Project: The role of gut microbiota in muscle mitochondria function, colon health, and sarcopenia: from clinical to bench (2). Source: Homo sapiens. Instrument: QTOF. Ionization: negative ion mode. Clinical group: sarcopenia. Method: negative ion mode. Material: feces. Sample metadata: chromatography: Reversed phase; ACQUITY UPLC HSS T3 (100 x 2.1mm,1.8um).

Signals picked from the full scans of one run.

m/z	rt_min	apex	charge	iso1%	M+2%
124.017	2.63	4.8e2	-	-	-
119.037	2.64	3.3e2	-	-	-
293.114	2.65	8.7e2	-	-	-
203.886	2.65	5.7e2	-	-	-
169.014	2.66	7.9e2	-	-	-
214.880	2.66	3.9e2	-	-	-
184.884	2.67	4.2e2	-	-	-
227.904	2.67	3.0e2	-	-	-
983.990	2.67	2.6e2	-	-	-
257.139	2.68	4.4e2	-	-	-
168.887	2.69	8.9e2	-	-	-
319.925	2.69	7.4e2	-	-	-
317.928	2.69	6.8e2	-	-	-
245.895	2.71	4.1e2	-	-	-
186.856	2.71	3.6e2	-	-	-
181.839	2.71	3.4e2	-	-	-
186.883	2.71	2.8e2	-	-	-
145.051	2.72	4.2e2	-	-	-
149.917	2.72	2.8e2	-	-	-
223.846	2.72	7.2e2	-	-	-
198.907	2.73	4.5e2	-	-	-
399.038	2.73	3.7e2	-	-	-
254.948	2.73	3.0e2	-	-	-
255.936	2.74	2.8e2	-	-	-
185.874	2.75	3.5e2	-	-	-
94.030	2.76	6.7e2	-	-	-
196.061	2.76	5.7e2	-	-	-
269.082	2.76	4.7e2	-	-	-
220.062	2.76	4.2e2	-	-	-
179.035	2.77	5.1e2	-	-	-
101.025	2.77	4.7e2	-	-	-
349.940	2.77	4.5e2	-	-	-
203.092	2.77	3.6e2	-	-	-
266.104	2.77	1.0e3	-	-	-
243.171	2.77	6.4e2	-	-	-
264.087	2.77	5.8e2	-	-	-
135.046	2.77	5.6e2	-	-	-
166.866	2.77	3.6e2	-	-	-
300.999	2.78	2.9e2	-	-	-
95.051	2.79	9.1e2	-	-	-
